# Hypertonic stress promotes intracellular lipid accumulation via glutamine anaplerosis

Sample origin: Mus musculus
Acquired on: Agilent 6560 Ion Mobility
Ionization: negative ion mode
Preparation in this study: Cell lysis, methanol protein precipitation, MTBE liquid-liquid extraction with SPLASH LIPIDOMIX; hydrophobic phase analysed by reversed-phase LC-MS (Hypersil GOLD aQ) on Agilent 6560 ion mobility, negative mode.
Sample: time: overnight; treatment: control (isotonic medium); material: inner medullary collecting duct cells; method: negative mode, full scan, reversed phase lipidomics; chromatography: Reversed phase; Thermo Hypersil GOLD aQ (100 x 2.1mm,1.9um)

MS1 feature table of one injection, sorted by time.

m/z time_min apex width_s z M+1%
401.008 0.39 8.1e3 36 - -
242.990 0.44 7.8e3 24 - -
301.005 0.46 7.8e3 45 - -
273.008 0.54 7.6e3 6 - -
381.337 0.61 1.1e4 15 1 29
276.994 0.62 8.5e3 60 - -
286.998 0.79 8.5e3 30 - -
242.990 0.84 8.0e3 34 - -
351.006 0.95 8.5e3 19 - -
269.001 0.99 8.4e3 13 - -
334.076 1.10 1.4e4 5 - -
319.065 1.10 1.0e4 6 - -
350.071 1.10 9.3e3 5 - -
311.048 1.10 8.4e3 4 - -
248.054 1.10 8.0e3 4 - -
110.025 1.12 2.3e4 7 - -
200.056 1.12 2.1e4 7 - -
133.015 1.12 1.3e4 7 - -
151.050 1.12 1.2e4 7 - -
491.159 1.12 1.1e4 7 - -
111.020 1.12 1.1e4 6 - -
232.059 1.12 1.0e4 6 - -
493.139 1.12 9.4e3 5 - -
226.053 1.12 8.7e3 7 - -
292.086 1.12 7.9e3 6 - -
152.036 1.12 7.7e3 7 - -
125.035 1.14 2.0e4 8 - -
130.087 1.14 1.5e4 8 - -
164.038 1.14 1.5e4 6 - -
271.071 1.14 8.2e3 6 - -
382.093 1.15 1.8e4 5 - -
172.122 1.15 1.4e4 7 - -
355.094 1.15 1.1e4 5 - -
357.089 1.15 8.5e3 4 - -
354.098 1.15 7.9e3 5 - -
147.045 1.17 2.2e4 7 - -
214.145 1.20 1.1e4 7 - -
165.021 1.20 1.0e4 13 - -
227.092 1.22 8.6e3 8 - -
228.160 1.24 1.3e4 6 - -
187.098 1.24 1.1e4 8 - -
167.107 1.24 9.6e3 8 - -
211.097 1.24 9.4e3 9 - -
291.078 1.25 1.4e4 6 - -
235.170 1.25 1.3e4 7 - -
177.055 1.27 8.8e3 15 - -
239.128 1.30 7.8e3 9 - -
369.228 1.32 1.5e4 9 - -
204.991 1.32 9.7e3 34 - -
195.139 1.32 9.3e3 8 - -
405.014 1.32 9.2e3 29 - -
355.014 1.37 8.1e3 30 - -
291.006 1.39 1.1e4 35 - -
341.005 1.39 9.9e3 34 - -
309.000 1.39 9.7e3 31 - -
241.009 1.39 9.6e3 38 - -
351.007 1.39 9.3e3 31 - -
315.196 1.40 2.1e4 8 1 28
271.206 1.40 9.7e3 6 - -
420.250 1.40 9.4e3 7 1 34
226.996 1.42 9.9e3 39 - -
319.002 1.42 9.2e3 34 - -
401.008 1.42 8.1e3 34 - -
307.003 1.42 7.7e3 34 - -
283.110 1.44 2.1e4 6 - -
333.126 1.44 1.0e4 8 - -
269.002 1.44 8.4e3 35 - -
236.997 1.44 8.2e3 35 - -
315.138 1.45 1.5e4 8 - -
259.001 1.45 1.1e4 36 - -
209.154 1.45 9.2e3 9 - -
351.217 1.45 8.0e3 16 - -
209.003 1.45 7.6e3 34 - -
144.991 1.47 1.2e4 37 - -
455.014 1.47 8.0e3 32 - -
465.016 1.47 7.7e3 26 - -
220.147 1.50 1.3e4 7 - -
361.163 1.50 1.0e4 8 - -
587.358 1.50 9.5e3 6 - -
194.989 1.50 9.1e3 39 - -
195.139 1.54 2.0e4 10 1 18
239.128 1.54 1.1e4 10 - -
176.998 1.55 1.0e4 36 - -
273.011 1.57 8.3e3 18 - -
162.983 1.58 8.3e3 40 - -
478.301 1.68 8.8e3 20 1 27
279.196 1.82 8.5e3 15 1 21
130.966 1.92 1.6e4 41 - -
174.956 1.98 1.4e4 40 - -
180.974 2.17 9.5e3 37 - -
192.990 2.86 9.4e3 68 - -
204.990 2.93 1.0e4 66 - -
180.989 2.93 7.9e3 75 - -
279.196 2.93 7.7e3 37 1 25
478.302 2.95 1.1e4 23 1 31
289.006 3.00 8.5e3 30 - -
230.987 3.00 8.3e3 14 - -
304.998 3.08 8.0e3 6 - -
254.987 3.09 9.2e3 35 - -
280.998 3.11 1.0e4 37 - -
